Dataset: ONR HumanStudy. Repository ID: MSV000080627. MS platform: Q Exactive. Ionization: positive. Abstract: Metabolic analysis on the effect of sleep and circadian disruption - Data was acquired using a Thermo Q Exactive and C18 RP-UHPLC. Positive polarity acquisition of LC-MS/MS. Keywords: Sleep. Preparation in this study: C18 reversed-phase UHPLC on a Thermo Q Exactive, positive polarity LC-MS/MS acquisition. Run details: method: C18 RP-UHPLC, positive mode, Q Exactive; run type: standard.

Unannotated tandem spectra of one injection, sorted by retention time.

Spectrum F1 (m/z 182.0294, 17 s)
159.013:100 113.964:98 131.974:46 159.969:27 141.959:18 130.982:16 144.997:14 116.966:13 72.937:11 160.013:11 156.997:7 90.948:6 158.017:3 161.011:3

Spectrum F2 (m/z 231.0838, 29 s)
208.959:100 231.083:71 213.925:22 178.951:16 128.952:15 87.045:9 194.944:7 214.145:7 174.129:7 207.966:7 146.962:6 209.961:6 190.951:6 184.962:6

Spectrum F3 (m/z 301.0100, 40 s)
221.059:100 186.090:37 223.059:19 185.083:16 222.062:14 204.035:10 187.096:3 228.193:3

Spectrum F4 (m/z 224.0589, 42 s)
186.090:100 224.059:61 185.082:30 187.093:23 155.977:16 184.970:16 200.973:14 177.957:11 113.964:9 108.068:8 200.000:6 141.960:6 159.971:6 156.984:5

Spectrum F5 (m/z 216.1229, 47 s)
194.944:100 216.123:14 200.128:13 193.948:12 212.957:9 192.948:8 176.972:6 176.935:6 198.115:4 155.072:3

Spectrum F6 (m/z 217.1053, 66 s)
194.943:100 200.128:22 217.105:14 195.943:11 212.954:8 193.947:7 176.935:6 172.954:6 176.974:4 194.918:3 155.072:3 198.116:3 158.083:3 128.952:2

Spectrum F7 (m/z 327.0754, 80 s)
247.118:100 263.904:71 134.049:17 248.125:14 281.917:6 247.095:5 286.923:5 264.909:5 283.265:4 57.070:4 109.102:3 238.849:3 299.300:3 149.072:3

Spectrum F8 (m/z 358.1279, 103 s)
211.099:100 314.137:39 212.106:22 286.111:12 210.093:6 315.144:5 285.102:5 57.071:4 58.066:4 149.083:3 71.086:3 213.109:3 81.071:3 284.095:3

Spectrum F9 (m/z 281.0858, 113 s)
206.039:100 124.087:86 281.086:83 205.047:65 204.044:59 158.007:41 108.044:39 125.091:32 156.011:27 157.015:26 92.049:25 109.048:14 214.117:9 93.052:9

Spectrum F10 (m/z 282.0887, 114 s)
206.039:100 124.087:66 158.006:45 282.089:39 108.044:30 207.042:20 125.091:15 92.049:13 205.047:12 159.010:9 109.048:8 213.113:7 204.044:7 157.015:5

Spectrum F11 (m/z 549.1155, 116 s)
279.090:100 204.044:47 124.087:19 156.011:18 280.093:15 108.044:7 281.086:4 205.047:4 92.049:3 213.113:2

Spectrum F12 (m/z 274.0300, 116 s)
158.006:100 156.011:92 108.044:69 157.015:30 92.049:30 159.010:23 109.048:16 68.050:10 274.030:8 110.060:8 93.053:7 65.039:4 116.028:3 118.023:3

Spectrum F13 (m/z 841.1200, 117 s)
301.072:100 293.013:35 302.075:14 294.015:4 303.074:3 146.069:2

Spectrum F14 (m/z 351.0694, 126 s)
351.069:100 205.085:45 173.095:38 206.090:5 174.100:2 287.110:2 72.081:2 131.106:1 131.824:1 195.937:1 187.098:1

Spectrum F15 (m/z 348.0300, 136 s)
307.001:100 308.998:34 308.004:15

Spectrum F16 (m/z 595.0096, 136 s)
308.998:100 310.002:24 307.001:20 308.004:15 311.001:12 184.076:2

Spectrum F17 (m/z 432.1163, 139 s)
432.116:100 254.145:24 286.133:11 338.801:5 256.088:5 254.120:4 154.135:4 164.062:4 124.957:4 93.044:4

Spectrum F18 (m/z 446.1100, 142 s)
446.105:100 254.145:17 286.134:16 253.137:15 269.131:4 135.106:4

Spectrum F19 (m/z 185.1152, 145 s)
84.960:100 163.940:32 185.115:27 102.970:25 181.951:22 162.007:21 123.945:21 55.935:21 143.997:20 105.935:16 128.951:15 146.961:14 117.980:12 90.948:12

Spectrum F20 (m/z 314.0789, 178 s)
156.077:100 158.007:72 108.044:49 314.079:43 157.081:21 245.103:20 92.049:18 220.018:12 158.081:12 109.048:12 156.011:11 159.010:11 157.015:9 246.106:8

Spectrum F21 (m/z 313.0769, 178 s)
156.077:100 313.077:95 158.007:47 108.044:47 157.081:40 156.011:36 157.015:34 92.049:27 246.106:20 109.048:18 245.103:16 93.053:10 220.018:9 158.081:7

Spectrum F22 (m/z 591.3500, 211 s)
278.189:100 279.193:20 233.132:17 91.054:10 105.070:8 117.070:8 191.085:3 234.135:3 84.081:2 155.085:2

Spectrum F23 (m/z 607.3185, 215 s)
278.189:100 279.193:27 233.132:18 91.054:9 117.070:8 105.070:8 278.161:5 234.135:5 155.088:3 191.088:3

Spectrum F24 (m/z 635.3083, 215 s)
278.189:100 279.192:22 312.122:19 233.132:13 91.054:6 105.070:5 117.070:5 313.126:4 234.136:3 191.088:2

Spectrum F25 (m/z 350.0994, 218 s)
350.099:100 334.111:4 101.061:4 184.075:2 101.036:1 280.741:1 116.119:1 55.992:1

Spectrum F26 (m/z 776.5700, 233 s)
184.073:100 86.097:15 385.281:13 185.080:12 392.297:4 91.055:4 81.071:4 186.080:4 253.120:4 294.318:3 260.846:3 93.070:3 241.886:3 79.055:3

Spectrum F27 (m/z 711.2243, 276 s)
398.091:100 416.101:29 399.094:24 316.085:17 370.060:6 417.105:6 334.096:5 317.088:3 328.085:3 346.096:3 298.074:2 360.075:2 400.095:2

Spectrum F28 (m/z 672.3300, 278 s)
268.096:100 314.138:47 286.107:43 269.100:18 315.141:10 287.110:9 314.103:2 286.077:2

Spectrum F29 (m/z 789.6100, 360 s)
184.073:100 185.077:22 186.078:11 86.096:10 125.000:4 60.081:2

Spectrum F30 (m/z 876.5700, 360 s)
184.073:100 86.096:17 146.982:16 125.000:5 185.077:4 60.081:2 625.518:2

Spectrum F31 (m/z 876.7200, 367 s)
184.073:100 146.982:17 86.096:16 237.079:6 125.000:5 185.077:5 625.516:2

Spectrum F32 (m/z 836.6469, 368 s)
184.073:100 86.096:41 146.982:40 652.605:7 653.611:6 185.077:5 87.100:4 125.001:4 776.607:4 654.621:3 184.050:3 777.607:3

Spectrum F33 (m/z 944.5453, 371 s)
146.982:100 86.097:59 184.076:26 625.519:9 582.188:7 623.048:7 751.005:7 292.978:6

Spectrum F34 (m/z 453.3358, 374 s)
187.036:100 453.333:20 188.039:12

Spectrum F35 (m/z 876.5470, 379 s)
184.073:100 146.982:36 86.096:26 125.000:5 185.077:5 625.515:4 95.086:3 81.070:3 808.577:3 626.517:3 60.081:3 809.585:2 749.505:2

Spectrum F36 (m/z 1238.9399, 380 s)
146.982:100 86.096:46 625.527:12 626.529:8 81.070:4 95.086:4 184.076:4 67.055:3 808.592:3 750.523:3 57.071:3 1150.426:3 1054.565:3 71.086:3

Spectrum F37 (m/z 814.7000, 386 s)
184.073:100 86.096:11 185.077:10 125.000:5 186.078:2 60.081:2

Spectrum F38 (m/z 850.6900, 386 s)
184.073:100 86.096:15 146.982:10 185.076:5 125.000:4

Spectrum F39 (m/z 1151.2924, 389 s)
91.057:100 184.073:35 357.074:30 73.047:24 355.068:23 299.061:21 361.033:21 356.075:20 167.057:20 359.033:18 285.014:15 301.063:15 287.011:13 358.074:13

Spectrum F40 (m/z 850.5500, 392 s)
184.073:100 86.096:15 146.982:12 185.077:5 125.000:4 184.051:3

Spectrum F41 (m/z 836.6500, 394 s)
184.073:100 146.982:71 86.096:60 653.618:13 652.609:12 81.071:5 71.074:4 87.100:4 95.086:3 185.078:2 125.001:2 69.071:2 778.620:2

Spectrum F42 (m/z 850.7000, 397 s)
184.073:100 86.096:15 146.982:14 185.077:5 125.000:4 60.082:2

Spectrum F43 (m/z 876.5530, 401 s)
184.073:100 146.982:67 86.096:36 625.516:7 95.085:6 125.000:6 81.070:5 808.583:5 185.077:4 67.054:4 57.070:4 749.503:3 626.515:3 60.081:3

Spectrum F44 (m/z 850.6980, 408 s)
184.073:100 86.096:16 146.982:15 185.077:5 125.000:5

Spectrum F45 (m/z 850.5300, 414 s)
184.073:100 146.982:22 86.096:22 125.000:5 185.077:4 599.512:2

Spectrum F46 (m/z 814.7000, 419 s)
184.073:100 86.096:12 185.077:11 125.000:5 186.078:3

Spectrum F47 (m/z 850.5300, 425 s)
184.073:100 146.982:24 86.096:21 185.076:5 125.000:4 60.082:2

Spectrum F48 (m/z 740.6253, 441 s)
184.073:100 672.626:93 673.629:58 86.097:17 146.983:13 725.912:5 120.967:5 690.181:5 57.071:5 164.010:4 123.984:4 350.700:4 52.035:4 90.915:4

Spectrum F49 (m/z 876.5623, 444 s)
184.073:100 146.982:96 237.079:83 86.096:48 625.515:11 808.583:8 81.070:7 95.085:6 749.510:6 185.077:5 626.515:5 125.000:4 67.055:4 809.585:4

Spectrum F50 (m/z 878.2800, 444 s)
237.079:100 184.073:34 238.079:18 146.982:16 86.096:10 181.074:5 311.097:4 239.080:4 223.064:3 185.077:2 225.043:2

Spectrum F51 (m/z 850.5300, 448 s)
184.073:100 146.982:24 86.096:19 185.077:6 125.000:4 782.582:2 599.514:2 60.082:2
